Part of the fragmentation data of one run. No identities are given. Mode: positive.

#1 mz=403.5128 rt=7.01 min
(223.093 | 105),(235.074 | 45),(239.141 | 85),(241.137 | 160),(253.126 | 126),(259.145 | 59),(271.119 | 77),(289.184 | 79),(291.159 | 69),(309.236 | 61),(327.178 | 77),(331.233 | 72),(337.212 | 63),(339.247 | 51),(345.184 | 117),(349.230 | 194),(355.208 | 141),(367.221 | 519),(368.240 | 157),(373.231 | 75),(385.229 | 999),(386.240 | 232)

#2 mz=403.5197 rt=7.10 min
(201.098 | 55),(223.115 | 70),(235.212 | 65),(239.140 | 70),(241.086 | 119),(253.093 | 72),(257.117 | 59),(259.098 | 60),(289.137 | 66),(327.208 | 60),(331.199 | 62),(337.214 | 87),(339.210 | 59),(349.219 | 209),(355.222 | 200),(356.155 | 54),(357.288 | 51),(367.210 | 795),(368.252 | 162),(373.244 | 79),(385.205 | 999),(386.235 | 249)

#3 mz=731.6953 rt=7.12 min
(479.148 | 11),(491.175 | 21),(493.244 | 25),(509.329 | 66),(510.394 | 21),(569.170 | 28),(670.412 | 15),(671.321 | 999),(672.287 | 437),(673.282 | 93),(706.709 | 11)

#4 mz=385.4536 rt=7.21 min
(213.070 | 49),(223.101 | 69),(225.160 | 52),(239.150 | 42),(241.133 | 218),(253.213 | 56),(255.147 | 43),(257.113 | 95),(259.149 | 147),(271.096 | 52),(275.105 | 42),(293.195 | 52),(309.211 | 45),(325.228 | 53),(331.181 | 84),(339.289 | 48),(349.243 | 316),(350.221 | 78),(355.227 | 78),(366.301 | 56),(367.231 | 999),(368.238 | 308)

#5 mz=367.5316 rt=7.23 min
(199.154 | 81),(209.124 | 85),(211.172 | 85),(223.106 | 103),(225.196 | 100),(235.104 | 254),(237.089 | 86),(239.060 | 162),(241.127 | 268),(253.086 | 331),(254.100 | 84),(255.108 | 114),(257.186 | 107),(259.117 | 148),(291.163 | 148),(295.195 | 102),(309.176 | 207),(321.275 | 115),(331.246 | 235),(348.199 | 329),(349.214 | 999),(350.286 | 525)

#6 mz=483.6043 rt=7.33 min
(186.075 | 11),(214.088 | 535),(215.059 | 127),(224.228 | 22),(225.259 | 13),(232.111 | 167),(270.131 | 29),(285.054 | 11),(337.260 | 57),(338.212 | 13),(352.965 | 13),(355.109 | 26),(356.272 | 12),(372.272 | 69),(380.339 | 20),(423.180 | 60),(424.183 | 10),(455.290 | 15),(465.289 | 90),(466.252 | 999),(467.215 | 271),(468.208 | 19)

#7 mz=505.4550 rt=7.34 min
(246.122 | 48),(273.160 | 54),(291.187 | 36),(292.135 | 24),(334.008 | 35),(337.138 | 27),(351.057 | 35),(352.148 | 18),(358.200 | 94),(359.208 | 595),(360.175 | 117),(377.229 | 985),(378.236 | 150),(444.311 | 42),(460.272 | 999),(461.277 | 296),(462.304 | 51),(486.285 | 33),(487.276 | 31),(488.215 | 810),(489.215 | 320),(490.165 | 49)

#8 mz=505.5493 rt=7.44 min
(273.172 | 28),(351.098 | 37),(358.262 | 61),(359.195 | 168),(360.203 | 49),(377.228 | 349),(378.235 | 80),(400.165 | 18),(401.194 | 30),(452.275 | 43),(453.227 | 20),(460.253 | 469),(461.247 | 134),(462.315 | 18),(468.325 | 26),(470.285 | 158),(471.275 | 61),(486.277 | 132),(487.259 | 50),(488.224 | 999),(489.224 | 639),(490.231 | 119)

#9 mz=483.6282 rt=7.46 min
(214.079 | 558),(215.074 | 130),(224.186 | 28),(232.038 | 186),(252.069 | 27),(257.116 | 29),(285.087 | 122),(286.034 | 71),(309.131 | 23),(337.232 | 71),(355.211 | 62),(372.062 | 59),(421.069 | 26),(422.207 | 25),(423.183 | 199),(424.205 | 61),(440.053 | 25),(448.179 | 28),(465.268 | 147),(466.225 | 999),(467.212 | 208),(468.272 | 27)

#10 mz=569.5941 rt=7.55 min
(353.154 | 140),(353.995 | 10),(354.226 | 40),(509.272 | 999),(510.258 | 321),(511.250 | 47)

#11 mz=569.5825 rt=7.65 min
(353.158 | 122),(354.136 | 24),(439.211 | 10),(509.268 | 999),(510.276 | 294),(511.243 | 38)

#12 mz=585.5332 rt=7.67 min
(202.936 | 30),(218.145 | 23),(260.984 | 78),(324.166 | 44),(338.109 | 141),(341.022 | 27),(369.137 | 156),(370.100 | 41),(384.157 | 23),(388.104 | 42),(477.522 | 23),(500.053 | 23),(519.584 | 29),(525.241 | 999),(526.230 | 319),(527.235 | 93),(536.901 | 35),(543.033 | 311),(545.334 | 44),(554.999 | 206),(569.015 | 112),(569.161 | 42)

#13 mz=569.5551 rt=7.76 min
(353.179 | 142),(354.198 | 24),(509.273 | 999),(510.213 | 345),(511.271 | 66)

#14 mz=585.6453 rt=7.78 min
(202.920 | 115),(260.983 | 296),(334.141 | 56),(369.068 | 86),(372.710 | 41),(489.084 | 45),(522.929 | 93),(525.213 | 999),(526.282 | 189),(526.953 | 76),(527.962 | 42),(529.055 | 42),(538.008 | 50),(540.976 | 91),(542.987 | 186),(553.028 | 67),(554.975 | 263),(556.001 | 159),(566.304 | 81),(567.213 | 72),(568.154 | 50),(569.122 | 210)

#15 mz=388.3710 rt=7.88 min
(268.189 | 14),(275.228 | 16),(282.203 | 17),(296.202 | 24),(314.293 | 92),(315.231 | 19),(326.282 | 73),(327.203 | 12),(334.347 | 26),(335.218 | 11),(350.317 | 24),(351.335 | 22),(352.316 | 999),(353.278 | 262),(368.286 | 198),(369.245 | 66),(370.316 | 796),(371.289 | 169)

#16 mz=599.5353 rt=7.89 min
(270.995 | 76),(305.091 | 74),(333.887 | 96),(349.953 | 68),(352.028 | 94),(368.070 | 438),(433.980 | 69),(436.108 | 290),(484.876 | 95),(525.126 | 100),(540.964 | 102),(555.225 | 217),(556.178 | 80),(557.215 | 109),(567.096 | 126),(567.494 | 99),(567.923 | 69),(568.948 | 999),(570.994 | 83),(581.101 | 73),(583.090 | 106),(585.907 | 67)

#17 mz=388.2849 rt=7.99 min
(282.234 | 15),(296.235 | 48),(297.308 | 21),(310.231 | 30),(314.280 | 294),(315.271 | 65),(326.298 | 63),(334.391 | 32),(335.286 | 32),(342.320 | 53),(343.298 | 18),(350.328 | 134),(351.345 | 55),(352.301 | 944),(352.858 | 15),(353.299 | 221),(353.855 | 15),(368.278 | 811),(368.835 | 17),(369.253 | 267),(370.281 | 999),(371.267 | 163)

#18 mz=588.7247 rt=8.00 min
(260.997 | 90),(327.983 | 113),(334.712 | 16),(341.964 | 20),(343.051 | 999),(344.040 | 133),(504.969 | 23),(511.006 | 17),(517.038 | 13),(528.990 | 15),(530.124 | 16),(530.943 | 76),(531.977 | 25),(543.014 | 13),(544.117 | 16),(554.966 | 527),(555.976 | 172),(556.934 | 46),(557.993 | 22),(569.163 | 26),(571.108 | 59),(571.930 | 31)

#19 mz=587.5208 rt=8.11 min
(260.974 | 28),(302.919 | 12),(343.067 | 24),(505.000 | 10),(522.932 | 20),(527.081 | 18),(530.940 | 38),(543.063 | 12),(554.992 | 999),(555.958 | 363),(556.944 | 121),(571.030 | 76)

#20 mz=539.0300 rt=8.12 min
(202.933 | 20),(439.213 | 20),(454.992 | 78),(464.973 | 62),(466.007 | 20),(482.991 | 241),(484.034 | 95),(485.000 | 34),(486.681 | 17),(492.997 | 295),(493.962 | 136),(495.069 | 107),(495.970 | 67),(496.977 | 21),(507.807 | 20),(507.986 | 18),(510.989 | 999),(511.979 | 323),(512.545 | 22),(512.987 | 68),(519.617 | 19),(521.020 | 113)

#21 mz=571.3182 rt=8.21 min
(230.990 | 13),(484.009 | 12),(497.020 | 16),(498.013 | 15),(499.101 | 11),(511.005 | 282),(511.973 | 99),(512.977 | 43),(514.029 | 12),(523.982 | 10),(524.922 | 16),(528.006 | 24),(528.933 | 17),(538.978 | 215),(540.000 | 80),(540.964 | 95),(541.943 | 19),(555.992 | 999),(556.982 | 267),(557.959 | 57)

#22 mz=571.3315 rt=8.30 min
(340.968 | 14),(495.908 | 23),(496.999 | 41),(511.013 | 362),(512.053 | 109),(513.049 | 35),(521.949 | 54),(522.995 | 42),(523.952 | 27),(525.040 | 93),(526.087 | 21),(527.032 | 24),(527.910 | 26),(538.996 | 181),(540.016 | 87),(540.997 | 98),(542.001 | 35),(553.026 | 275),(554.033 | 72),(555.999 | 999),(556.971 | 339),(557.985 | 101)

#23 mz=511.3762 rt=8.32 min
(183.065 | 13),(185.028 | 36),(214.055 | 429),(215.018 | 85),(232.069 | 103),(285.108 | 17),(298.116 | 16),(299.086 | 22),(365.282 | 14),(381.108 | 26),(382.333 | 17),(383.225 | 35),(400.262 | 80),(401.258 | 20),(409.284 | 14),(476.273 | 23),(481.897 | 17),(483.282 | 28),(493.303 | 83),(494.266 | 999),(495.286 | 218),(496.215 | 49)

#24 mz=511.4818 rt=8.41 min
(157.166 | 22),(196.075 | 24),(214.064 | 673),(215.077 | 162),(216.011 | 18),(232.100 | 103),(280.153 | 17),(285.100 | 26),(347.217 | 15),(381.147 | 23),(383.267 | 23),(399.756 | 24),(400.219 | 81),(409.144 | 21),(425.363 | 22),(447.210 | 15),(449.060 | 16),(467.257 | 15),(493.323 | 77),(494.247 | 999),(495.271 | 310),(496.243 | 55)

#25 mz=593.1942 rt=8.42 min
(251.112 | 45),(488.934 | 53),(534.024 | 69),(542.932 | 98),(543.945 | 55),(545.059 | 49),(546.959 | 179),(549.990 | 44),(561.016 | 231),(561.958 | 542),(562.947 | 381),(563.941 | 184),(564.972 | 163),(566.020 | 126),(573.236 | 69),(574.022 | 50),(574.262 | 64),(574.975 | 145),(575.262 | 55),(577.245 | 999),(577.910 | 752),(578.901 | 172)

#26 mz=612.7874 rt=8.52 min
(354.268 | 154),(362.164 | 89),(381.252 | 84),(382.254 | 49),(390.165 | 86),(400.295 | 60),(407.179 | 224),(465.277 | 82),(466.326 | 156),(467.308 | 516),(468.270 | 126),(483.291 | 56),(485.297 | 870),(486.251 | 190),(552.345 | 52),(566.324 | 135),(568.296 | 999),(569.293 | 377),(594.288 | 158),(595.271 | 57),(596.245 | 841),(597.266 | 302)

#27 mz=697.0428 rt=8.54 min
(333.993 | 60),(405.173 | 76),(548.318 | 65),(549.242 | 203),(550.264 | 97),(551.271 | 182),(552.286 | 60),(567.368 | 225),(568.335 | 97),(569.274 | 330),(570.322 | 106),(611.276 | 71),(613.262 | 999),(650.302 | 305),(651.297 | 171),(652.304 | 429),(653.352 | 115),(677.315 | 109),(678.319 | 433),(679.312 | 155),(680.309 | 262),(681.323 | 70)

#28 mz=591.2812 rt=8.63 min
(214.058 | 339),(215.079 | 101),(232.102 | 737),(233.147 | 560),(234.218 | 94),(314.237 | 52),(332.182 | 70),(333.208 | 56),(342.163 | 72),(359.668 | 61),(360.209 | 677),(361.200 | 138),(443.256 | 90),(445.253 | 301),(453.177 | 84),(461.338 | 105),(462.289 | 72),(572.214 | 69),(573.304 | 420),(574.273 | 999),(575.227 | 164),(577.920 | 64)

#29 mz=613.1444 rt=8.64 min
(354.132 | 149),(355.205 | 69),(362.076 | 69),(381.221 | 131),(390.097 | 73),(400.232 | 83),(407.163 | 263),(466.347 | 184),(467.214 | 377),(468.263 | 130),(485.278 | 816),(486.219 | 277),(552.253 | 88),(566.223 | 64),(568.248 | 999),(569.308 | 316),(570.258 | 87),(593.224 | 88),(594.232 | 79),(596.250 | 942),(597.221 | 215),(598.162 | 62)

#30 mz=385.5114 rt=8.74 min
(201.106 | 50),(209.094 | 57),(211.160 | 50),(223.124 | 89),(235.091 | 64),(239.109 | 63),(241.160 | 140),(243.119 | 62),(253.143 | 141),(255.168 | 133),(259.138 | 97),(265.189 | 59),(271.139 | 88),(273.128 | 103),(293.208 | 63),(309.209 | 86),(311.168 | 57),(337.214 | 75),(349.230 | 177),(355.247 | 64),(367.240 | 999),(368.202 | 250)

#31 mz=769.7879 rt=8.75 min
(241.154 | 68),(249.173 | 67),(255.089 | 79),(259.100 | 79),(267.113 | 74),(277.113 | 61),(331.188 | 83),(349.265 | 197),(351.189 | 62),(365.269 | 71),(366.138 | 95),(367.201 | 999),(368.217 | 189),(369.260 | 97),(383.152 | 146),(385.175 | 236),(401.283 | 122),(715.474 | 93),(733.485 | 238),(734.426 | 77),(751.474 | 807),(752.520 | 390)

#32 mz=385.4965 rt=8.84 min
(211.105 | 57),(217.087 | 60),(223.140 | 62),(225.130 | 53),(235.110 | 61),(241.100 | 79),(243.121 | 96),(253.129 | 118),(255.122 | 105),(257.125 | 64),(259.141 | 99),(261.109 | 64),(271.208 | 82),(273.128 | 70),(309.160 | 110),(321.262 | 69),(337.195 | 58),(349.214 | 229),(350.224 | 53),(355.210 | 81),(367.233 | 999),(368.227 | 290)

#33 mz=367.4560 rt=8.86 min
(209.086 | 143),(211.263 | 151),(213.140 | 103),(223.089 | 238),(225.098 | 122),(235.109 | 158),(237.107 | 118),(239.068 | 142),(241.145 | 321),(249.232 | 113),(253.123 | 326),(259.084 | 111),(279.142 | 97),(291.198 | 166),(293.167 | 242),(307.208 | 173),(309.124 | 173),(311.159 | 96),(331.226 | 169),(339.223 | 116),(349.215 | 999),(350.174 | 164)

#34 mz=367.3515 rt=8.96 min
(209.104 | 113),(211.114 | 153),(223.142 | 251),(225.159 | 125),(235.117 | 165),(237.210 | 128),(241.115 | 270),(249.121 | 159),(251.209 | 148),(253.088 | 261),(257.115 | 139),(265.168 | 127),(275.160 | 233),(277.111 | 138),(279.125 | 121),(291.135 | 141),(293.178 | 160),(295.176 | 194),(309.209 | 231),(321.209 | 127),(339.181 | 127),(349.187 | 999)

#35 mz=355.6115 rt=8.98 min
(173.088 | 88),(175.115 | 84),(189.090 | 124),(211.154 | 95),(217.089 | 89),(229.128 | 126),(239.166 | 226),(241.108 | 203),(253.133 | 158),(257.095 | 101),(267.143 | 92),(271.099 | 243),(279.181 | 82),(281.219 | 170),(283.153 | 184),(295.257 | 196),(297.193 | 81),(309.151 | 133),(313.211 | 151),(319.223 | 148),(337.204 | 999),(338.262 | 152)

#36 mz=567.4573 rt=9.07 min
(214.096 | 277),(215.065 | 85),(232.109 | 208),(265.184 | 26),(318.212 | 999),(319.231 | 215),(320.200 | 46),(336.215 | 40),(354.241 | 52),(421.241 | 78),(438.252 | 29),(456.305 | 31),(516.290 | 33),(530.339 | 101),(531.388 | 29),(532.217 | 35),(534.340 | 150),(535.272 | 50),(548.319 | 159),(549.298 | 189),(550.272 | 716),(551.251 | 220)

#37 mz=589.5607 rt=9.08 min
(280.126 | 48),(308.106 | 81),(325.131 | 87),(330.227 | 164),(357.210 | 107),(363.145 | 52),(375.246 | 68),(376.228 | 101),(404.203 | 60),(421.223 | 91),(442.328 | 157),(443.294 | 615),(444.244 | 108),(461.306 | 915),(462.290 | 259),(544.305 | 992),(545.290 | 369),(546.315 | 84),(571.283 | 55),(572.262 | 999),(573.235 | 269),(574.314 | 61)

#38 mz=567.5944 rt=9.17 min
(214.106 | 168),(215.070 | 52),(232.082 | 204),(265.181 | 34),(291.134 | 18),(318.222 | 999),(319.249 | 181),(320.282 | 29),(336.250 | 25),(354.121 | 22),(421.270 | 61),(437.346 | 36),(439.179 | 26),(456.386 | 25),(464.388 | 16),(525.932 | 20),(532.311 | 28),(535.396 | 18),(549.273 | 187),(550.238 | 577),(551.218 | 106),(552.085 | 18)

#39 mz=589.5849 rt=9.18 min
(280.103 | 80),(325.071 | 103),(330.209 | 148),(351.029 | 47),(357.279 | 173),(375.211 | 88),(376.204 | 112),(404.169 | 77),(421.169 | 144),(442.306 | 165),(443.303 | 425),(444.267 | 161),(461.233 | 800),(462.321 | 277),(528.293 | 51),(544.295 | 999),(545.295 | 435),(546.341 | 108),(571.230 | 58),(572.254 | 891),(573.258 | 387),(574.307 | 73)

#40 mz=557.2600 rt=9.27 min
(497.012 | 16),(511.081 | 40),(513.075 | 80),(513.938 | 24),(514.110 | 13),(525.052 | 483),(526.022 | 425),(527.041 | 121),(528.049 | 14),(539.003 | 999),(540.013 | 379),(541.025 | 67),(555.251 | 25)

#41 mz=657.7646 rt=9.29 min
(215.026 | 121),(283.117 | 114),(324.136 | 148),(423.190 | 168),(426.280 | 237),(481.244 | 149),(510.339 | 178),(511.301 | 369),(512.238 | 135),(529.246 | 412),(530.280 | 126),(541.284 | 128),(557.143 | 113),(612.282 | 627),(613.365 | 298),(622.386 | 296),(623.256 | 189),(626.005 | 335),(638.245 | 181),(639.298 | 785),(640.309 | 999),(641.302 | 491)

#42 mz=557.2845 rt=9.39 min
(273.077 | 28),(286.984 | 74),(485.294 | 33),(486.289 | 10),(492.459 | 11),(511.050 | 18),(512.028 | 20),(513.043 | 78),(514.169 | 10),(515.028 | 11),(523.945 | 43),(525.039 | 474),(526.030 | 303),(526.998 | 102),(528.077 | 11),(538.992 | 999),(539.979 | 317),(540.966 | 68),(542.025 | 10),(543.095 | 13),(555.211 | 144)

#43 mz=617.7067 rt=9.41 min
(261.013 | 21),(343.023 | 28),(351.110 | 28),(498.979 | 23),(523.006 | 33),(527.024 | 62),(528.024 | 37),(531.005 | 41),(543.100 | 25),(545.007 | 43),(554.996 | 343),(555.977 | 65),(559.039 | 184),(559.995 | 24),(571.970 | 70),(586.995 | 999),(587.987 | 118),(598.324 | 27),(599.271 | 28),(600.303 | 71),(603.969 | 619),(604.952 | 74)

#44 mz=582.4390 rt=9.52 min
(200.073 | 30),(201.096 | 104),(229.121 | 76),(247.088 | 713),(248.068 | 65),(265.213 | 66),(290.275 | 52),(318.207 | 999),(319.218 | 143),(336.193 | 86),(337.188 | 34),(354.232 | 50),(420.931 | 47),(421.268 | 316),(422.261 | 160),(439.227 | 497),(440.259 | 160),(536.247 | 68),(538.018 | 28),(554.322 | 63),(564.266 | 501),(565.241 | 93)

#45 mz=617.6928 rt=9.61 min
(213.975 | 121),(221.039 | 48),(232.056 | 366),(243.141 | 45),(261.199 | 480),(262.250 | 139),(283.071 | 122),(317.248 | 160),(335.172 | 89),(358.239 | 133),(377.216 | 65),(386.221 | 293),(388.210 | 45),(453.320 | 91),(454.343 | 50),(471.212 | 204),(497.196 | 49),(582.230 | 89),(599.285 | 234),(600.256 | 999),(601.248 | 211),(602.150 | 67)

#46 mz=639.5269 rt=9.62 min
(306.062 | 84),(332.048 | 66),(349.027 | 92),(405.147 | 80),(408.282 | 89),(492.263 | 197),(493.262 | 510),(494.254 | 110),(495.289 | 149),(511.293 | 837),(512.258 | 210),(513.294 | 343),(524.247 | 71),(525.313 | 66),(552.320 | 69),(594.276 | 999),(595.351 | 330),(596.252 | 219),(611.301 | 58),(622.269 | 979),(623.215 | 376),(624.293 | 222)

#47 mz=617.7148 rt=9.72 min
(214.073 | 157),(220.069 | 70),(232.083 | 373),(261.255 | 529),(283.124 | 87),(317.225 | 325),(335.276 | 139),(358.313 | 100),(368.255 | 81),(377.145 | 80),(386.252 | 182),(388.233 | 105),(453.244 | 133),(471.221 | 160),(473.324 | 89),(571.300 | 62),(581.265 | 81),(582.253 | 61),(599.311 | 336),(600.266 | 999),(601.300 | 423),(602.289 | 191)

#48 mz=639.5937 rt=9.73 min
(350.071 | 91),(360.114 | 68),(382.259 | 169),(405.205 | 160),(407.159 | 124),(492.316 | 133),(493.315 | 375),(494.411 | 159),(495.265 | 206),(511.261 | 805),(512.257 | 296),(513.264 | 553),(552.257 | 69),(555.242 | 66),(594.294 | 659),(595.322 | 246),(596.279 | 545),(620.210 | 105),(621.294 | 741),(622.301 | 999),(623.287 | 323),(624.301 | 240)

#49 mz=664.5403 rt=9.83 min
(336.161 | 51),(338.117 | 57),(354.189 | 33),(356.123 | 53),(451.236 | 69),(467.297 | 66),(507.175 | 40),(523.292 | 37),(533.252 | 49),(551.218 | 257),(552.209 | 77),(553.196 | 934),(564.266 | 31),(592.302 | 38),(606.285 | 192),(607.291 | 92),(620.248 | 322),(621.374 | 64),(622.334 | 31),(646.278 | 999),(647.283 | 296),(648.288 | 61)

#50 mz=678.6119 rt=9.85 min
(218.091 | 31),(336.144 | 102),(338.122 | 65),(350.185 | 24),(352.129 | 108),(353.123 | 26),(354.184 | 245),(368.163 | 27),(451.232 | 40),(465.203 | 94),(466.238 | 47),(467.243 | 151),(549.285 | 25),(551.235 | 97),(563.278 | 54),(565.272 | 249),(566.256 | 65),(567.243 | 999),(578.233 | 160),(579.238 | 61),(659.334 | 73),(660.192 | 29)

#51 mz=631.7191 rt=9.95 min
(232.090 | 191),(247.130 | 45),(275.214 | 416),(283.069 | 136),(301.017 | 48),(313.241 | 71),(331.227 | 210),(349.327 | 127),(372.204 | 101),(400.262 | 249),(401.330 | 48),(451.231 | 43),(467.392 | 69),(468.376 | 49),(485.319 | 205),(486.263 | 48),(585.339 | 50),(595.350 | 115),(596.259 | 70),(613.351 | 302),(614.310 | 999),(615.293 | 324)

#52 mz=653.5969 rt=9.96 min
(306.083 | 67),(350.076 | 57),(405.166 | 114),(465.359 | 56),(506.276 | 112),(507.267 | 369),(508.300 | 219),(509.363 | 64),(511.288 | 66),(525.369 | 824),(526.289 | 241),(527.286 | 143),(538.308 | 79),(566.325 | 73),(608.318 | 999),(609.284 | 401),(610.285 | 160),(634.324 | 79),(635.312 | 58),(636.281 | 863),(637.251 | 234),(638.274 | 83)

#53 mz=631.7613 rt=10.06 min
(214.093 | 76),(232.106 | 293),(247.061 | 156),(261.234 | 156),(275.220 | 312),(283.124 | 69),(317.196 | 75),(331.240 | 146),(335.203 | 62),(349.237 | 123),(386.265 | 64),(400.268 | 247),(453.206 | 90),(467.268 | 90),(471.256 | 252),(478.229 | 132),(485.294 | 175),(596.291 | 104),(613.400 | 308),(614.296 | 999),(615.270 | 365),(616.245 | 98)

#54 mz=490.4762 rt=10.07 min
(216.023 | 10),(230.040 | 28),(248.048 | 16),(256.038 | 30),(274.078 | 15),(292.093 | 44),(298.122 | 17),(316.171 | 27),(342.167 | 11),(376.229 | 20),(436.298 | 184),(437.272 | 74),(438.245 | 15),(454.277 | 799),(455.273 | 261),(456.284 | 64),(472.293 | 999),(473.282 | 279),(474.246 | 32)

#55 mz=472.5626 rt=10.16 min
(236.046 | 16),(248.031 | 13),(274.130 | 31),(316.118 | 146),(317.177 | 15),(342.023 | 13),(358.230 | 12),(454.274 | 999),(455.243 | 308),(456.257 | 47)

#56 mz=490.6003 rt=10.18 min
(229.971 | 20),(247.944 | 27),(256.104 | 27),(267.086 | 13),(274.117 | 18),(274.741 | 14),(286.178 | 15),(292.040 | 21),(298.174 | 21),(299.996 | 28),(316.104 | 18),(323.999 | 12),(334.156 | 12),(436.279 | 172),(437.210 | 46),(454.238 | 782),(455.256 | 216),(456.318 | 55),(472.248 | 999),(472.911 | 12),(473.236 | 232),(474.449 | 27)

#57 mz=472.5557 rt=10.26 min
(236.018 | 14),(274.095 | 36),(275.084 | 11),(314.075 | 12),(316.117 | 118),(317.106 | 29),(342.127 | 24),(343.168 | 11),(358.170 | 18),(454.271 | 999),(455.246 | 316),(456.268 | 65)

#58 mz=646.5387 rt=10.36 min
(232.090 | 187),(247.081 | 404),(275.240 | 452),(313.223 | 131),(331.232 | 165),(349.239 | 224),(396.188 | 128),(400.239 | 314),(401.225 | 119),(466.151 | 120),(467.358 | 157),(485.180 | 272),(485.362 | 157),(486.234 | 123),(486.440 | 138),(492.324 | 134),(600.234 | 112),(610.295 | 113),(627.326 | 174),(628.302 | 999),(629.320 | 203),(630.211 | 96)

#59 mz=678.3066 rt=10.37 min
(349.033 | 64),(376.351 | 61),(405.043 | 84),(465.309 | 84),(507.272 | 59),(532.339 | 77),(533.266 | 270),(534.316 | 120),(551.276 | 614),(552.297 | 242),(565.220 | 135),(567.225 | 53),(620.294 | 525),(621.261 | 213),(634.308 | 770),(635.312 | 202),(658.332 | 999),(659.342 | 345),(660.371 | 254),(661.326 | 83),(662.340 | 539),(663.336 | 105)

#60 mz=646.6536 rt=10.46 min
(214.100 | 94),(232.127 | 145),(247.079 | 67),(283.089 | 84),(289.241 | 110),(290.280 | 54),(322.111 | 471),(336.203 | 62),(340.110 | 150),(345.248 | 131),(396.192 | 80),(414.297 | 76),(417.206 | 138),(435.168 | 129),(453.176 | 62),(492.244 | 50),(499.315 | 73),(535.226 | 999),(610.289 | 59),(627.332 | 258),(628.291 | 708),(629.265 | 180)

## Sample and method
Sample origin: Fungi
Acquired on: amaZon X
Preparation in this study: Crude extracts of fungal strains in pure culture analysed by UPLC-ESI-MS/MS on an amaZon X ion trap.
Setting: root endosphere isolate
Material: crude extract of pure fungal culture
Method: UPLC-ESI-MS/MS, amaZon X
Dataset: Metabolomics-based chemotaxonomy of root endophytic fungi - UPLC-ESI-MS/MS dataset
